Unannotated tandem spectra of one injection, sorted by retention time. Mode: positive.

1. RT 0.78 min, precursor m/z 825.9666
{825.964, 100} | {695.925, 9} | {693.945, 9} | {673.916, 8} | {583.924, 8} | {581.929, 7} | {471.914, 7} | {470.892, 11} | {449.912, 11} | {339.949, 6} | {328.973, 8} | {299.922, 10} | {293.897, 6} | {245.888, 10} | {243.887, 7} | {241.915, 9} | {229.919, 6} | {205.115, 8}

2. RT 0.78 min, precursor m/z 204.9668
{189.075, 11} | {188.222, 2} | {188.072, 100} | {170.065, 4} | {170.041, 4} | {159.089, 4} | {146.059, 18} | {118.046, 1} | {117.068, 3}

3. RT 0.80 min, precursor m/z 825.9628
{825.966, 100} | {693.947, 11} | {673.942, 7} | {627.980, 6} | {561.960, 5} | {471.932, 7} | {470.871, 6} | {469.909, 10} | {467.936, 7} | {392.932, 6} | {337.906, 8} | {299.068, 5} | {289.944, 8} | {266.877, 5} | {261.921, 5} | {245.896, 9} | {229.922, 5} | {226.932, 5}

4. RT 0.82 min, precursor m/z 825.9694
{825.960, 100} | {822.032, 5} | {693.946, 30} | {678.950, 5} | {583.942, 8} | {581.936, 14} | {429.960, 5} | {429.911, 5} | {413.954, 7} | {365.956, 5} | {356.900, 8} | {355.904, 7} | {337.871, 4} | {335.911, 5} | {293.895, 6} | {245.898, 12} | {243.902, 5} | {166.029, 5}

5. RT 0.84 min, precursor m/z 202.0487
{202.051, 100} | {191.021, 8} | {180.021, 3} | {159.968, 6} | {115.981, 10}

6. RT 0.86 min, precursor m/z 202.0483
{202.050, 100} | {177.981, 16} | {175.134, 9} | {162.017, 19} | {131.974, 6} | {125.101, 9}

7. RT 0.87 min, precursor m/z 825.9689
{825.965, 100} | {694.951, 7} | {581.927, 5} | {472.908, 4} | {469.954, 4} | {469.882, 3} | {449.788, 4} | {355.913, 5} | {337.896, 5} | {302.961, 3} | {293.079, 4} | {292.923, 4} | {266.879, 3} | {248.924, 5} | {247.932, 4} | {245.891, 8} | {243.890, 5} | {206.101, 3}

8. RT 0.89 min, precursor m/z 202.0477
{202.048, 100} | {180.003, 5} | {179.979, 8} | {177.975, 10} | {173.131, 10} | {155.129, 8} | {89.019, 5}

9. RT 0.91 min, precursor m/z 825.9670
{825.967, 100} | {823.012, 5} | {822.010, 5} | {694.948, 5} | {693.947, 5} | {622.052, 4} | {583.910, 4} | {581.930, 14} | {545.962, 4} | {492.913, 5} | {406.990, 4} | {355.918, 4} | {337.899, 8} | {336.886, 4} | {313.093, 5} | {268.872, 5} | {250.906, 4} | {243.893, 4}

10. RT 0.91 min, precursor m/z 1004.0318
{944.990, 35} | {943.985, 100} | {943.901, 16} | {943.695, 10} | {921.981, 10} | {865.920, 8} | {790.045, 19} | {657.970, 16} | {569.262, 11} | {552.170, 11} | {453.117, 21} | {441.732, 9} | {440.983, 3} | {407.880, 3} | {323.868, 5} | {285.121, 15} | {276.134, 11} | {195.098, 21}

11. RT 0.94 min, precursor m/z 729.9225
{729.931, 100} | {579.950, 10} | {568.886, 10} | {475.186, 18} | {457.982, 19} | {449.850, 15} | {446.840, 9} | {417.829, 20} | {359.879, 8} | {355.922, 13} | {353.872, 10} | {351.879, 12} | {291.873, 11} | {285.910, 13} | {279.875, 21} | {272.933, 18} | {263.847, 12} | {257.112, 16}

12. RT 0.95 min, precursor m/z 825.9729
{825.968, 100} | {711.985, 4} | {696.158, 3} | {695.943, 6} | {693.956, 6} | {622.025, 13} | {583.943, 5} | {581.921, 17} | {563.919, 4} | {509.933, 4} | {357.922, 5} | {355.919, 4} | {337.912, 3} | {317.941, 4} | {265.897, 3} | {247.890, 3} | {245.890, 10} | {201.906, 3}

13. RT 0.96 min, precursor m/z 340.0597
{340.058, 100} | {316.105, 13} | {311.075, 11} | {250.973, 16} | {221.070, 7} | {198.048, 5}

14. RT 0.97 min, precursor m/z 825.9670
{825.967, 100} | {730.969, 4} | {693.944, 6} | {622.069, 4} | {622.024, 6} | {583.916, 7} | {581.930, 16} | {545.923, 5} | {451.913, 4} | {433.946, 6} | {360.980, 5} | {360.831, 4} | {263.912, 5} | {259.927, 4} | {258.965, 5} | {254.918, 4} | {245.889, 5} | {180.918, 5}

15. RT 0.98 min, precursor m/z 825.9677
{825.969, 100} | {763.236, 4} | {695.946, 10} | {693.937, 7} | {622.041, 4} | {583.930, 5} | {581.942, 7} | {539.838, 5} | {469.930, 5} | {467.910, 4} | {449.922, 4} | {357.912, 4} | {335.898, 4} | {319.921, 4} | {264.882, 4} | {248.918, 7} | {245.893, 13} | {226.889, 3}

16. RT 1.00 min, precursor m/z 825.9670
{825.961, 100} | {823.010, 4} | {700.692, 4} | {637.101, 4} | {559.898, 4} | {525.945, 4} | {449.917, 8} | {409.953, 4} | {322.926, 4} | {319.930, 5} | {273.130, 5} | {266.886, 5} | {254.927, 5} | {252.931, 4} | {250.898, 4} | {247.876, 5} | {245.893, 13} | {205.084, 5}

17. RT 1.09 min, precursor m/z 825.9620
{825.967, 100} | {695.914, 4} | {693.938, 13} | {676.972, 4} | {622.023, 4} | {597.894, 4} | {581.932, 12} | {571.975, 3} | {477.182, 3} | {449.916, 5} | {436.903, 3} | {405.920, 3} | {352.911, 4} | {299.885, 3} | {246.881, 4} | {245.915, 5} | {219.000, 5} | {211.963, 4}

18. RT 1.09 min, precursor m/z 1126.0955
{1067.986, 5} | {1042.952, 8} | {924.001, 9} | {922.025, 32} | {921.934, 12} | {921.890, 7} | {783.708, 5} | {590.137, 5} | {474.846, 7} | {250.909, 6} | {229.926, 9} | {208.990, 8} | {206.096, 14} | {205.095, 100} | {200.953, 5} | {189.073, 16} | {188.069, 26} | {188.047, 8}

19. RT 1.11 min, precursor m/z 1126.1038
{944.055, 5} | {924.003, 5} | {923.012, 5} | {921.980, 13} | {789.987, 6} | {680.787, 6} | {538.625, 5} | {400.955, 5} | {285.121, 6} | {207.106, 7} | {206.097, 9} | {206.042, 5} | {205.096, 100} | {203.060, 5} | {190.074, 7} | {189.070, 10} | {188.068, 34} | {165.936, 7}

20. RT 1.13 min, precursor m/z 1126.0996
{1066.948, 3} | {987.512, 4} | {924.007, 4} | {923.044, 11} | {922.963, 4} | {922.909, 4} | {922.006, 23} | {908.733, 4} | {821.814, 3} | {789.978, 5} | {696.960, 6} | {487.090, 5} | {249.065, 5} | {206.102, 8} | {205.097, 100} | {205.070, 15} | {189.063, 6} | {188.070, 34}

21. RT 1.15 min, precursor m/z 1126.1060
{923.004, 4} | {922.016, 17} | {921.877, 3} | {806.969, 3} | {676.000, 3} | {664.067, 3} | {339.952, 3} | {321.917, 4} | {249.064, 3} | {206.919, 3} | {206.100, 17} | {206.068, 3} | {205.993, 4} | {205.097, 100} | {204.055, 3} | {203.051, 3} | {188.068, 34} | {144.079, 3}

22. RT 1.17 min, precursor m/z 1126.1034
{943.912, 4} | {923.995, 4} | {922.997, 5} | {921.999, 29} | {789.969, 4} | {623.543, 5} | {565.981, 4} | {453.957, 4} | {416.865, 5} | {249.009, 4} | {207.086, 6} | {206.102, 5} | {206.054, 5} | {205.097, 100} | {190.075, 4} | {189.076, 18} | {188.073, 49} | {188.034, 6}

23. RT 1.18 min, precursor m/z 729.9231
{729.923, 100} | {726.992, 9} | {631.189, 9} | {487.882, 12} | {485.896, 12} | {479.168, 12} | {378.953, 10} | {368.902, 8} | {351.056, 12} | {350.974, 19} | {333.893, 9} | {331.873, 10} | {299.854, 10} | {298.872, 10} | {279.878, 10} | {246.048, 16} | {245.896, 10} | {191.958, 16}

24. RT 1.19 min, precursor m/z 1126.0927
{943.996, 8} | {925.041, 3} | {924.006, 4} | {923.044, 7} | {922.987, 7} | {922.010, 54} | {805.842, 5} | {791.930, 4} | {657.977, 4} | {541.071, 5} | {519.949, 4} | {269.078, 5} | {207.097, 8} | {206.103, 30} | {205.098, 100} | {189.075, 6} | {188.070, 53} | {146.059, 5}

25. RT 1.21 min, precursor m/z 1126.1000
{1081.545, 4} | {1039.961, 4} | {943.979, 5} | {923.994, 4} | {923.034, 14} | {922.017, 35} | {789.989, 5} | {358.863, 4} | {339.928, 5} | {264.125, 3} | {251.037, 4} | {206.099, 19} | {205.097, 100} | {205.067, 7} | {205.013, 5} | {203.043, 4} | {189.071, 12} | {188.071, 49}

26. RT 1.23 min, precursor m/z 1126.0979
{966.086, 3} | {923.007, 12} | {922.000, 29} | {921.641, 3} | {844.852, 3} | {790.029, 5} | {789.684, 3} | {617.976, 3} | {250.906, 3} | {249.068, 3} | {209.113, 5} | {206.098, 7} | {205.098, 100} | {189.071, 5} | {188.072, 57} | {170.054, 5} | {159.060, 5} | {118.065, 4}

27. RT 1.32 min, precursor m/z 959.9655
{959.968, 100} | {957.986, 96} | {951.150, 14} | {846.979, 18} | {826.953, 12} | {760.595, 13} | {730.019, 10} | {698.058, 15} | {677.962, 11} | {606.921, 11} | {546.944, 10} | {531.367, 13} | {519.178, 16} | {397.891, 12} | {285.041, 10} | {283.100, 10} | {279.928, 14} | {250.063, 10}

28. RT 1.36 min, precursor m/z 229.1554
{229.154, 100} | {212.098, 18} | {211.104, 26} | {189.034, 23} | {186.980, 13} | {183.098, 20} | {129.119, 16} | {113.058, 19}

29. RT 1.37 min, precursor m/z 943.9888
{943.991, 100} | {937.237, 3} | {901.949, 2} | {881.954, 2} | {741.973, 2} | {679.172, 1} | {572.086, 1} | {540.996, 3} | {503.431, 3} | {470.929, 2} | {454.929, 2} | {454.867, 2} | {371.668, 1} | {309.264, 1} | {273.713, 1} | {188.077, 5}

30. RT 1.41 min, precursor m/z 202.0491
{202.049, 100} | {197.004, 8} | {188.071, 8} | {177.976, 11} | {161.984, 11} | {129.069, 8}

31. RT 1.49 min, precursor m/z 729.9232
{729.920, 100} | {727.993, 13} | {726.997, 10} | {726.972, 9} | {584.917, 8} | {581.938, 8} | {487.890, 9} | {485.883, 9} | {467.883, 10} | {402.428, 13} | {376.855, 9} | {358.906, 11} | {353.905, 11} | {279.872, 10} | {264.898, 10} | {263.850, 15} | {252.839, 9} | {245.889, 10}

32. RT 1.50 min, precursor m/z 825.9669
{825.970, 100} | {808.030, 4} | {695.965, 7} | {693.948, 12} | {584.925, 5} | {581.939, 5} | {469.929, 15} | {467.922, 6} | {452.952, 5} | {377.919, 4} | {358.891, 6} | {357.915, 5} | {349.958, 4} | {337.907, 10} | {335.911, 5} | {265.897, 4} | {263.900, 7} | {229.919, 5}

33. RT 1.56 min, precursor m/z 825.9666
{825.965, 100} | {696.936, 6} | {695.959, 10} | {694.953, 5} | {693.943, 8} | {659.548, 6} | {581.932, 16} | {565.961, 6} | {561.916, 6} | {499.911, 6} | {455.776, 6} | {319.935, 5} | {317.895, 5} | {263.914, 8} | {252.918, 6} | {247.894, 6} | {245.892, 12} | {209.084, 5}

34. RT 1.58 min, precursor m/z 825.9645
{825.966, 100} | {712.024, 6} | {693.952, 7} | {582.884, 6} | {581.927, 14} | {399.934, 6} | {397.994, 6} | {355.895, 5} | {337.902, 4} | {335.908, 5} | {335.414, 7} | {328.977, 6} | {263.917, 4} | {247.891, 5} | {245.894, 9} | {243.903, 4} | {233.906, 4} | {228.913, 7}

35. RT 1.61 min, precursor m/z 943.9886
{943.990, 100} | {921.985, 3} | {902.015, 5} | {826.010, 5} | {789.990, 5} | {789.928, 3} | {778.828, 7} | {686.822, 3} | {567.575, 2} | {558.062, 6} | {545.949, 5} | {513.202, 6} | {506.976, 7} | {462.880, 6} | {424.484, 7} | {336.872, 4} | {333.840, 5} | {175.032, 9}

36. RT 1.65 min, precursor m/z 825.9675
{825.966, 100} | {694.954, 3} | {693.955, 8} | {677.961, 3} | {673.946, 3} | {581.921, 5} | {531.907, 3} | {512.991, 3} | {417.390, 3} | {409.954, 3} | {368.871, 3} | {315.892, 5} | {299.937, 6} | {295.929, 3} | {261.124, 3} | {249.908, 5} | {248.895, 4} | {247.895, 4}

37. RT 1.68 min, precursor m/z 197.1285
{197.132, 100} | {181.121, 14} | {181.081, 12} | {155.977, 11} | {110.012, 18}

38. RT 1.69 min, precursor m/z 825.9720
{825.968, 100} | {822.027, 5} | {693.945, 11} | {581.949, 8} | {581.919, 6} | {469.915, 7} | {433.937, 5} | {431.963, 8} | {431.942, 5} | {374.952, 5} | {357.908, 5} | {307.913, 6} | {266.884, 5} | {263.906, 13} | {259.946, 6} | {248.902, 6} | {245.897, 7} | {243.902, 8}

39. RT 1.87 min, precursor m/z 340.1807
{323.139, 97} | {317.076, 37} | {315.065, 40} | {313.185, 41} | {288.110, 32} | {281.160, 35} | {272.096, 43} | {266.116, 43} | {244.141, 100} | {228.112, 33} | {226.122, 34} | {217.102, 44} | {201.113, 41} | {198.056, 43} | {168.085, 50} | {148.053, 48} | {101.070, 59} | {92.056, 39}

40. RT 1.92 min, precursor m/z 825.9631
{825.973, 100} | {711.954, 5} | {695.939, 8} | {693.945, 10} | {581.942, 7} | {479.168, 7} | {469.945, 5} | {468.906, 5} | {452.226, 4} | {413.941, 4} | {375.985, 6} | {358.896, 6} | {337.904, 4} | {321.922, 5} | {306.949, 5} | {267.917, 5} | {254.928, 12} | {245.878, 5}

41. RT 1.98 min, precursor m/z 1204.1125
{1067.187, 3} | {945.908, 3} | {945.003, 15} | {944.911, 4} | {943.993, 94} | {875.097, 4} | {832.187, 4} | {444.864, 7} | {440.989, 6} | {422.343, 5} | {409.989, 6} | {345.078, 5} | {336.079, 6} | {284.101, 15} | {283.107, 100} | {281.183, 6} | {281.063, 5} | {100.034, 8}

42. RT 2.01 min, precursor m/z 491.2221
{491.216, 44} | {470.253, 10} | {450.471, 13} | {364.823, 9} | {361.191, 9} | {360.693, 21} | {335.090, 13} | {316.208, 12} | {315.059, 14} | {267.148, 11} | {264.123, 9} | {261.116, 26} | {244.134, 9} | {230.163, 12} | {229.150, 100} | {226.115, 14} | {182.041, 11} | {129.107, 17}

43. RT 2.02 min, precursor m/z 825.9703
{825.966, 100} | {694.970, 6} | {693.952, 5} | {613.607, 5} | {581.936, 18} | {564.237, 6} | {561.917, 7} | {469.899, 7} | {391.949, 5} | {366.033, 5} | {357.916, 5} | {337.896, 9} | {266.886, 9} | {263.902, 18} | {248.892, 5} | {245.890, 11} | {227.905, 5} | {110.061, 5}

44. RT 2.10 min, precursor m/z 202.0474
{202.049, 100} | {160.078, 7} | {87.030, 11}

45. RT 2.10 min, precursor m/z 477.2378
{475.248, 12} | {396.201, 10} | {378.116, 12} | {369.228, 11} | {361.161, 11} | {274.113, 14} | {251.083, 26} | {249.089, 80} | {244.139, 9} | {231.074, 13} | {229.153, 100} | {215.051, 10} | {214.055, 22} | {185.093, 13} | {168.056, 17} | {151.059, 12} | {150.051, 9} | {148.059, 12}

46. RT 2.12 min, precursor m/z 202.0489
{202.049, 100} | {110.074, 11} | {88.095, 5}

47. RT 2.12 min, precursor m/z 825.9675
{825.961, 100} | {823.029, 7} | {805.951, 6} | {690.004, 5} | {669.311, 6} | {581.940, 19} | {561.928, 5} | {493.258, 5} | {488.251, 5} | {357.900, 8} | {353.958, 5} | {337.956, 5} | {337.905, 6} | {317.941, 5} | {265.888, 8} | {248.912, 6} | {243.900, 7} | {238.951, 5}

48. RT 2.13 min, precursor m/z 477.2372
{477.235, 30} | {471.934, 23} | {396.104, 17} | {383.114, 18} | {355.229, 14} | {341.167, 7} | {315.178, 14} | {312.968, 15} | {252.032, 6} | {249.092, 30} | {244.129, 28} | {229.150, 100} | {200.040, 11} | {181.086, 7} | {156.070, 28} | {153.068, 11} | {151.049, 32} | {129.086, 17}

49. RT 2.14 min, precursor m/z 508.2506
{508.255, 100} | {491.240, 3} | {420.200, 5} | {419.200, 13} | {397.001, 5} | {392.195, 5} | {391.212, 11} | {281.103, 4} | {267.118, 4} | {245.136, 8} | {227.113, 30} | {221.104, 4} | {215.129, 4} | {209.102, 11} | {204.090, 4} | {111.072, 6} | {110.071, 24} | {83.060, 3}

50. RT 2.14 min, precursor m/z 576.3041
{576.299, 54} | {573.317, 25} | {500.245, 22} | {428.215, 31} | {364.177, 26} | {363.177, 26} | {345.160, 18} | {315.174, 19} | {314.167, 100} | {300.162, 20} | {266.126, 69} | {266.100, 22} | {249.097, 24} | {235.117, 34} | {217.115, 50} | {207.126, 34} | {166.057, 21} | {126.052, 27}

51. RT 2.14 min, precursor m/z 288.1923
{288.195, 100} | {285.185, 13} | {276.151, 12} | {270.270, 14} | {243.167, 11} | {236.126, 12} | {217.085, 17} | {195.113, 17} | {175.110, 84} | {172.115, 33} | {171.115, 80} | {171.077, 12} | {159.092, 16} | {146.052, 14} | {129.106, 16} | {118.083, 15} | {112.081, 17} | {86.095, 28}

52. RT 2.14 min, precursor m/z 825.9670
{825.963, 100} | {824.416, 8} | {822.009, 5} | {712.320, 6} | {693.953, 4} | {673.960, 4} | {636.955, 6} | {629.301, 4} | {601.323, 4} | {583.917, 5} | {553.176, 4} | {471.917, 8} | {359.901, 5} | {357.908, 4} | {355.922, 4} | {337.894, 7} | {245.895, 9} | {216.955, 4}

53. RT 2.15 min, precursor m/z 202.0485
{202.049, 100} | {182.984, 15} | {179.245, 3} | {159.966, 12}

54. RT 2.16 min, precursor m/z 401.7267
{396.273, 6} | {300.211, 8} | {299.208, 42} | {281.198, 4} | {261.120, 6} | {245.133, 25} | {244.129, 100} | {233.128, 11} | {227.104, 9} | {183.148, 9} | {181.133, 7} | {172.145, 4} | {170.105, 3} | {148.074, 3} | {147.077, 11} | {136.070, 4} | {129.100, 4} | {84.075, 5}

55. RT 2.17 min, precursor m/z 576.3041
{574.315, 24} | {500.230, 18} | {377.200, 16} | {363.177, 29} | {350.142, 21} | {346.157, 17} | {339.181, 17} | {315.185, 16} | {314.171, 89} | {292.134, 14} | {288.186, 15} | {266.125, 72} | {249.090, 21} | {235.120, 42} | {229.158, 41} | {220.120, 16} | {217.118, 100} | {138.062, 16}

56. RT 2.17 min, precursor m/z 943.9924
{943.988, 100} | {902.007, 11} | {853.334, 10} | {827.129, 7} | {780.402, 8} | {769.355, 8} | {742.772, 8} | {730.351, 7} | {706.012, 12} | {665.346, 9} | {639.026, 7} | {610.872, 8} | {539.997, 12} | {536.696, 9} | {380.067, 10} | {360.106, 11} | {311.170, 7} | {290.029, 7}

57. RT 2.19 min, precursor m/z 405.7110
{404.162, 20} | {387.215, 14} | {355.206, 15} | {292.134, 26} | {276.131, 13} | {268.143, 12} | {259.150, 14} | {245.130, 25} | {244.130, 100} | {227.097, 13} | {222.118, 21} | {221.087, 12} | {181.097, 23} | {180.031, 13} | {147.077, 18} | {137.080, 14} | {136.075, 98} | {130.050, 17}

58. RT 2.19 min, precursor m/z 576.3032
{576.299, 34} | {428.213, 19} | {376.182, 27} | {364.181, 19} | {363.193, 21} | {350.148, 31} | {315.178, 15} | {315.147, 17} | {314.166, 100} | {266.121, 62} | {252.133, 16} | {245.130, 20} | {244.134, 15} | {235.116, 59} | {229.154, 17} | {218.127, 18} | {217.120, 63} | {155.088, 19}

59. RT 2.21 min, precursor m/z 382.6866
{363.183, 13} | {314.168, 21} | {277.082, 20} | {266.124, 35} | {259.077, 30} | {244.166, 100} | {235.119, 13} | {226.154, 12} | {217.119, 27} | {215.140, 74} | {196.061, 16} | {195.077, 16} | {185.089, 13} | {183.150, 18} | {178.049, 13} | {167.080, 42} | {110.069, 19} | {102.056, 12}

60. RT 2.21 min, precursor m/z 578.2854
{578.284, 100} | {576.292, 52} | {350.134, 72} | {332.132, 31} | {315.171, 54} | {314.168, 65} | {266.129, 69} | {251.081, 30} | {249.097, 28} | {239.135, 25} | {235.119, 67} | {229.156, 25} | {219.138, 26} | {218.123, 51} | {217.117, 91} | {183.159, 50} | {155.092, 38} | {120.046, 29}

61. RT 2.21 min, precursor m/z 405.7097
{388.686, 17} | {308.168, 17} | {292.133, 34} | {279.115, 17} | {276.170, 22} | {275.106, 17} | {265.140, 17} | {264.145, 17} | {244.130, 100} | {239.148, 13} | {222.126, 24} | {202.094, 16} | {191.096, 15} | {147.058, 16} | {137.079, 13} | {136.080, 28} | {136.054, 14} | {130.054, 14}

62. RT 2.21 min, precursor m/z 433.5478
{415.192, 29} | {405.215, 30} | {364.183, 27} | {349.171, 30} | {345.164, 31} | {332.116, 30} | {314.175, 100} | {296.169, 52} | {285.104, 60} | {277.105, 28} | {266.119, 30} | {264.194, 34} | {257.103, 28} | {222.105, 33} | {217.113, 94} | {191.090, 30} | {183.143, 28} | {183.092, 27}

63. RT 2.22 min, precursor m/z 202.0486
{202.052, 100} | {187.087, 16} | {130.893, 5} | {120.079, 13}

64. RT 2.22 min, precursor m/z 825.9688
{825.968, 100} | {581.934, 22} | {508.107, 8} | {471.920, 11} | {447.912, 11} | {391.102, 10} | {357.903, 13} | {352.920, 8} | {341.921, 8} | {337.904, 19} | {305.938, 8} | {289.941, 9} | {266.893, 7} | {265.881, 14} | {263.903, 8} | {261.906, 9} | {245.892, 12} | {225.937, 10}

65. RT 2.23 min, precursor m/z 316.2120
{316.213, 100} | {304.162, 7} | {287.013, 6} | {273.898, 10} | {272.145, 29} | {263.148, 11} | {244.100, 7} | {228.179, 11} | {213.060, 8} | {201.126, 10} | {187.141, 9} | {173.128, 19} | {149.061, 15} | {148.065, 11} | {136.067, 8} | {130.052, 13} | {104.043, 8} | {102.092, 49}

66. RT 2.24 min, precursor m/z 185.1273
{185.131, 100} | {181.949, 4} | {157.131, 6} | {157.036, 10} | {132.858, 2} | {117.936, 4}

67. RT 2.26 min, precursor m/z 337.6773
{296.232, 8} | {275.043, 9} | {262.159, 9} | {261.123, 9} | {261.100, 12} | {245.135, 29} | {244.130, 100} | {233.127, 24} | {227.104, 12} | {226.150, 15} | {222.159, 10} | {219.142, 10} | {219.101, 8} | {171.110, 42} | {143.119, 40} | {120.072, 9} | {116.070, 11} | {86.100, 15}

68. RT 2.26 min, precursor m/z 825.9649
{825.960, 100} | {693.963, 5} | {587.183, 4} | {582.950, 9} | {581.926, 6} | {565.958, 4} | {563.074, 4} | {467.916, 4} | {447.867, 4} | {387.920, 6} | {337.914, 4} | {335.899, 6} | {305.137, 4} | {288.118, 5} | {286.176, 4} | {266.883, 5} | {238.958, 4} | {200.143, 3}

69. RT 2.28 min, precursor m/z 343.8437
{342.244, 27} | {326.015, 20} | {324.168, 21} | {311.122, 26} | {307.195, 21} | {300.171, 24} | {246.148, 19} | {240.143, 21} | {228.144, 19} | {227.138, 23} | {217.132, 31} | {207.114, 21} | {138.068, 18} | {131.092, 21} | {120.078, 58} | {116.071, 22} | {115.082, 33} | {110.072, 100}

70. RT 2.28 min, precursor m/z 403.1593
{403.159, 100} | {362.193, 14} | {327.176, 8} | {304.131, 14} | {293.063, 10} | {288.202, 8} | {285.150, 10} | {270.168, 11} | {261.121, 14} | {247.109, 10} | {242.087, 11} | {239.147, 12} | {223.045, 11} | {211.096, 12} | {209.059, 15} | {208.119, 9} | {183.147, 9} | {147.076, 9}

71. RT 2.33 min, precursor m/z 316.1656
{309.184, 34} | {281.244, 39} | {272.135, 90} | {254.002, 30} | {249.149, 31} | {241.137, 47} | {240.138, 58} | {235.105, 41} | {229.152, 100} | {222.123, 58} | {214.156, 35} | {201.130, 65} | {200.145, 36} | {183.153, 42} | {173.129, 37} | {151.062, 30} | {147.079, 65} | {113.058, 32}

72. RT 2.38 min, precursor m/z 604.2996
{604.306, 100} | {601.168, 8} | {535.543, 17} | {489.245, 10} | {423.207, 18} | {360.157, 8} | {327.179, 10} | {326.170, 15} | {261.125, 19} | {258.147, 9} | {245.120, 9} | {233.126, 11} | {230.109, 8} | {228.111, 8} | {227.107, 20} | {197.133, 10} | {169.137, 12} | {136.078, 10}

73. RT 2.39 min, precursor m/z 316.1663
{273.135, 11} | {272.134, 100} | {255.105, 9} | {245.138, 7} | {231.166, 11} | {230.160, 17} | {229.156, 95} | {204.126, 8} | {200.147, 10} | {200.117, 6} | {195.078, 19} | {193.090, 7} | {183.130, 7} | {175.110, 8} | {102.055, 11} | {86.092, 7} | {86.042, 6} | {84.043, 10}

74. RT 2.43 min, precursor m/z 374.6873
{339.107, 11} | {331.129, 15} | {261.092, 19} | {259.077, 23} | {246.143, 13} | {245.162, 11} | {244.167, 100} | {244.132, 18} | {233.099, 11} | {217.143, 27} | {215.079, 16} | {199.137, 13} | {176.119, 10} | {168.091, 18} | {167.081, 44} | {110.072, 16} | {110.057, 14} | {105.052, 17}

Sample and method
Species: Staphylococcus aureus
Instrument: maXis
Clinical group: atopic dermatitis
Extract: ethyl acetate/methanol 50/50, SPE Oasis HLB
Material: bacterial isolate extract
Project: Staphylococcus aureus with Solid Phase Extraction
